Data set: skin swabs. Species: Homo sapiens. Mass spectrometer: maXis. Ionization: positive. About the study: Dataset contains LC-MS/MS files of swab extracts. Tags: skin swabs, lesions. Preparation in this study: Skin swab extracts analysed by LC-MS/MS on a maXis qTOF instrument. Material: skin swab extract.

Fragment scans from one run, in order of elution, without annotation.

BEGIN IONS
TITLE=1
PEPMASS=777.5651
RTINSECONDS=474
131.0883 5
134.0965 6
161.1179 5
206.1363 4
222.8693 6
226.2126 3
262.8488 4
273.2401 4
324.2548 4
350.9429 5
389.1583 3
410.2911 6
440.8797 4
447.3102 4
469.9604 4
532.9617 4
597.4681 4
678.4128 3
695.0007 4
698.9608 4
720.5143 5
753.4993 5
764.5643 6
773.5414 7
774.5580 5
775.4988 3
775.5526 10
777.5659 100
END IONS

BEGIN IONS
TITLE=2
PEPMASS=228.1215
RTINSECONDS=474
186.1257 100
END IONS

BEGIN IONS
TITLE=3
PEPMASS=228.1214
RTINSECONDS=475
156.9843 10
228.1198 100
END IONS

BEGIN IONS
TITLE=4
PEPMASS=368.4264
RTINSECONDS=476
82.9450 6
203.1074 12
224.2012 2
228.1142 6
237.0121 9
242.0966 2
250.9154 9
265.9907 10
277.0295 4
307.8725 5
314.2918 3
328.2201 1
329.1534 9
333.1175 7
366.3811 6
368.4254 100
END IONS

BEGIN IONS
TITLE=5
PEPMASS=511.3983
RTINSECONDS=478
81.0687 22
117.0795 26
127.1533 17
135.0814 25
153.1237 16
164.0293 13
179.1065 22
191.1427 19
193.1235 15
208.9415 19
233.1392 18
233.1788 26
235.1668 13
259.1530 15
261.2185 85
262.2227 46
269.1754 20
277.3166 19
279.0321 14
279.1966 24
319.2655 100
351.3206 17
355.9884 30
387.2230 24
393.2958 13
489.3162 16
508.5801 66
511.3956 42
END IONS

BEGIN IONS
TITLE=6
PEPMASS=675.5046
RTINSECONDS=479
143.1027 9
214.0493 6
258.2449 8
263.1925 8
265.0132 5
267.1408 7
279.1789 6
325.2796 8
359.2061 4
371.8257 5
374.1955 6
375.2138 6
486.9395 7
558.1140 6
589.2733 3
592.9238 5
593.6796 7
626.7805 5
632.7336 5
642.9451 8
659.4856 7
660.3755 5
665.2017 8
668.3494 4
672.4915 9
672.5509 7
673.4934 19
675.5014 100
END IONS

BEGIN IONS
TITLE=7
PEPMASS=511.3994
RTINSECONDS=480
97.1056 23
117.0917 14
127.1504 18
133.0647 20
135.0818 38
147.1044 14
163.1111 18
164.1101 17
177.1220 23
193.1170 26
205.1549 14
205.9639 14
261.2203 100
262.2198 80
288.0500 17
319.2614 88
324.1951 17
377.7598 21
395.8213 17
431.2556 16
435.3526 16
470.2290 16
475.0848 21
485.3418 16
491.2127 18
508.5782 45
509.5714 26
509.8423 31
END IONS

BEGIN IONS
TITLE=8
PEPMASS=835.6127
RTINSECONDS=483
255.1732 7
324.8021 5
372.7451 7
413.2268 7
415.2425 7
426.6825 6
464.9374 5
501.7010 2
521.2984 8
577.4771 7
647.4047 6
675.9660 5
681.3588 3
686.9507 6
721.2330 4
788.4654 3
794.4520 8
794.7623 2
802.4557 2
808.9787 6
819.2675 4
832.0712 7
832.6340 2
832.7020 5
833.5161 9
833.5681 9
835.6141 100
END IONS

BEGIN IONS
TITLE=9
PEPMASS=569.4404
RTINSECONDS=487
89.0654 18
105.0916 25
121.0600 26
185.1955 28
192.1495 19
194.1239 24
204.0800 17
205.1329 26
217.1420 19
219.1588 18
233.1702 17
251.1661 33
261.2221 100
262.2229 20
285.0445 21
301.2547 16
319.2628 71
319.3063 26
320.2691 24
324.8412 17
354.1316 25
367.2411 18
377.3129 29
425.3217 17
481.8158 19
510.7357 20
566.6031 27
569.4357 62
END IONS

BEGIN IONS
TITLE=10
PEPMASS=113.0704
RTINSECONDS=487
113.0618 100
113.1866 31
END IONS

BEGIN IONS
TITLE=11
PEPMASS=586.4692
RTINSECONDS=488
89.0523 18
103.0765 31
131.1079 35
177.1257 17
182.9803 19
185.1918 15
186.1790 20
193.1329 15
205.1408 17
261.2228 100
281.8531 23
286.2046 23
287.2526 26
309.1976 15
329.1558 22
362.0220 18
388.2341 22
401.2502 28
405.3826 19
436.8782 27
511.4092 25
527.3765 24
569.4171 32
569.4453 19
570.4440 46
583.4724 15
584.3907 30
586.4666 37
END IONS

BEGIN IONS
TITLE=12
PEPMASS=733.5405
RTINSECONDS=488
89.0523 32
99.0811 46
159.1414 55
162.9055 45
229.2106 20
283.8435 21
306.9318 26
329.2121 40
331.2172 23
357.8581 48
409.1962 50
424.8136 22
447.2829 41
486.0802 18
489.5112 24
490.3185 20
526.1605 31
576.3865 28
601.3867 28
633.4163 19
635.4054 31
706.0201 39
710.2300 16
729.9941 25
730.4652 80
730.9792 100
731.4513 19
731.6458 29
END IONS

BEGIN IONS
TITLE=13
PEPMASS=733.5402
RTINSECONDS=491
117.0898 9
131.0726 11
145.1195 12
159.1069 9
191.1322 10
239.1433 14
283.9868 11
301.2189 11
339.9945 11
343.2159 13
344.8101 8
351.7949 10
357.0382 8
445.3018 12
518.9131 8
521.8914 9
535.3185 10
561.4516 8
563.4238 12
596.3640 10
636.4011 12
642.9156 11
664.9513 16
679.4625 9
694.8288 10
730.2161 9
731.5241 9
733.5381 100
END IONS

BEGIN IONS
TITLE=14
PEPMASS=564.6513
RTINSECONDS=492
133.0862 60
145.0928 50
150.0948 49
163.1062 34
227.1171 23
228.1133 37
233.1693 33
243.2442 32
261.2177 24
267.2686 49
282.2744 100
307.2013 30
310.3096 66
311.2070 25
447.2473 24
461.3072 21
483.3610 35
515.3398 17
519.3633 17
551.4545 25
555.4193 39
560.3547 10
561.3908 30
561.4789 18
562.1194 46
562.2688 7
562.5688 33
END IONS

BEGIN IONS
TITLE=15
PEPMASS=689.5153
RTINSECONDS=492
117.0913 18
157.1013 17
175.1313 27
186.1157 10
228.1338 33
233.1722 21
246.0568 10
251.1860 10
309.2735 8
387.1942 9
389.2649 10
397.2190 7
397.8425 8
430.7213 9
483.9546 8
505.3205 7
512.0516 8
521.3329 10
535.4250 11
555.3575 10
557.4192 13
563.3755 8
576.1435 10
645.0017 8
661.4573 8
661.8913 9
686.3654 7
689.5146 100
END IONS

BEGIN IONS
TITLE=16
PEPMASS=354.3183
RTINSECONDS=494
77.0049 3
97.0432 2
99.0621 3
101.0431 2
102.0417 3
111.0624 5
113.0773 4
129.0715 3
140.0888 4
141.1105 3
148.0928 3
154.1020 3
156.0838 2
170.0988 2
195.2141 3
229.1942 2
251.2790 3
280.2470 3
295.2789 4
313.2884 17
314.2931 5
331.3047 50
332.3042 11
333.3127 2
336.3090 2
336.3221 3
338.3418 2
354.3179 100
END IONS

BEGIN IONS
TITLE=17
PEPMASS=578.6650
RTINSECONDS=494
101.0678 10
132.9832 10
133.0853 18
226.1092 10
228.1202 18
282.2740 10
334.2497 7
339.9355 9
347.2701 7
415.2595 7
417.3077 6
464.8802 12
477.7574 8
537.6751 6
547.3818 10
564.0545 7
575.9161 8
576.6460 7
578.6615 100
END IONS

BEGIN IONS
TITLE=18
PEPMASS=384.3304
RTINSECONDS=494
98.9154 52
228.1150 100
267.1173 88
338.2242 35
340.8523 45
343.2579 58
382.3190 57
END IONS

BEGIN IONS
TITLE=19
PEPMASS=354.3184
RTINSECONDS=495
75.0388 3
78.0052 2
80.9455 2
80.9545 2
82.9458 3
93.0390 3
95.0291 2
99.1144 3
100.0512 2
101.0385 2
103.0383 2
113.0816 3
115.0573 2
118.0286 2
118.0740 3
131.0909 3
147.0797 2
149.0755 2
254.8696 2
294.2534 2
313.2942 25
314.2935 4
331.3050 38
332.3043 13
336.2765 2
336.3117 6
350.3165 2
354.3189 100
END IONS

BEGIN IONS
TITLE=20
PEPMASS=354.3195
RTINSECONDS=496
77.0074 2
87.0275 2
99.0605 11
101.0451 3
111.0650 5
113.0795 2
125.1288 2
128.0942 3
131.0876 2
142.0783 2
143.0860 3
161.0956 3
171.1584 3
245.2244 2
251.0682 2
257.1061 2
295.2801 4
311.2753 2
313.2891 7
314.2870 2
315.3175 3
331.3011 42
331.3868 3
332.3065 8
333.3047 2
334.2983 2
336.3195 3
354.3185 100
END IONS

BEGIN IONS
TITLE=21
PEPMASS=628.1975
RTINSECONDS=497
85.1025 39
102.0703 35
127.1523 31
135.0776 44
161.1204 34
179.1246 34
224.0705 39
252.1650 30
261.2268 36
266.9923 45
281.0550 41
291.2223 34
297.0822 44
299.0644 33
355.0654 37
357.0776 37
366.2703 34
371.1075 100
372.1004 46
377.3057 35
388.7796 30
447.1199 32
495.8222 34
498.1555 38
599.3901 40
599.8945 33
626.3313 42
626.4143 34
END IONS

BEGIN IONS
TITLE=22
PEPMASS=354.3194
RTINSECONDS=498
77.0051 5
99.0608 4
101.0569 8
102.0394 3
111.1135 7
112.1159 4
113.0797 7
127.0910 2
180.1177 5
228.1203 4
238.1994 4
295.2808 4
296.2750 2
297.2808 2
303.2672 2
311.2769 5
313.2901 30
314.9098 1
319.2584 3
329.2821 3
331.3027 77
332.2985 12
332.9488 1
333.3108 9
334.6615 2
336.3092 6
338.2996 2
354.3191 100
END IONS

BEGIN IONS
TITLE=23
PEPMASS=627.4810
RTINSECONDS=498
85.1001 10
101.0923 7
115.0780 20
117.0966 15
127.1453 7
175.1135 8
193.1255 19
197.1540 11
201.1651 9
225.0475 8
228.1161 21
231.1332 10
261.2220 100
265.8679 15
275.1989 11
319.2632 30
320.2639 16
355.0685 10
367.2546 7
371.1180 11
373.0996 7
394.0211 7
430.0825 7
435.3411 8
557.3760 8
595.0900 7
599.4067 8
625.5074 8
END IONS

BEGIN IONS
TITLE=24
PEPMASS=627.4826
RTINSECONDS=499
80.9457 8
87.0793 6
113.1358 9
115.0747 11
117.0900 21
175.1402 7
176.1339 8
206.1422 7
223.0618 10
251.1555 11
255.2121 7
261.2181 100
262.2244 37
284.8631 8
299.0680 11
309.2117 6
319.2657 23
320.2737 9
355.0612 9
356.0657 9
357.0642 8
371.0970 11
377.3008 9
378.3423 8
475.2867 9
511.3972 6
617.4081 6
627.4770 20
END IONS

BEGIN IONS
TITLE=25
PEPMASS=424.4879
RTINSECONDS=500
90.9835 9
140.0734 6
148.0443 6
154.0668 9
178.1329 5
205.1299 9
208.9915 6
226.0744 6
228.1096 7
256.8205 4
264.8556 7
282.8111 4
285.2219 5
298.3468 9
322.1474 4
353.7563 5
381.0273 3
387.2043 5
390.2636 6
391.2808 6
422.1919 4
424.4872 100
END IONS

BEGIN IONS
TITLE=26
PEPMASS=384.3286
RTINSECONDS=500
80.9460 8
125.1303 8
184.8846 10
196.8584 7
239.8886 9
249.0933 11
339.3367 9
341.3197 7
347.2384 8
377.3424 5
384.3250 100
END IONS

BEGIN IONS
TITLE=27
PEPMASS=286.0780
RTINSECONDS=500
170.0962 13
228.1203 100
228.1652 9
229.1286 13
245.1369 14
258.0050 23
269.1475 17
270.1512 17
271.1523 17
284.2977 14
END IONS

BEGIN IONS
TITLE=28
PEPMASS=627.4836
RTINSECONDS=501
101.0949 4
111.1173 5
115.0754 6
127.1446 5
132.1149 4
135.0817 7
149.1320 7
193.1223 11
223.0717 4
224.0550 5
228.1212 5
251.1627 4
257.2437 4
259.2050 7
261.2186 100
262.2264 12
291.1827 5
298.0797 4
302.9170 4
303.2706 6
309.2071 8
319.2240 4
319.2668 51
356.0822 5
377.3164 4
493.3950 4
586.9758 4
627.4772 23
END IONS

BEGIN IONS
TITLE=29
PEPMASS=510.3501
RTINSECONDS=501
115.0912 26
117.0950 29
127.1462 21
147.0988 27
176.0541 33
177.1101 25
226.2254 17
228.1205 62
240.2289 29
243.0771 29
381.1664 12
416.7206 12
429.2742 18
449.1148 25
451.0159 14
470.3073 15
473.3899 20
492.3755 17
507.2294 28
507.3117 35
508.4973 9
508.5754 100
510.3521 72
END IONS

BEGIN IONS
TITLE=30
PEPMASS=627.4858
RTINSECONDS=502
99.0804 5
117.0925 24
135.0507 5
135.0978 6
159.1366 5
163.1048 5
175.1368 16
177.1336 6
193.1215 14
208.0381 7
227.2541 5
228.1328 7
233.1686 13
236.1817 6
261.2199 100
261.3179 5
262.2225 28
309.2041 21
319.2617 58
320.2650 9
360.3215 5
372.0991 9
377.3116 10
396.3796 5
435.3485 8
463.8199 5
493.3869 8
627.4775 22
END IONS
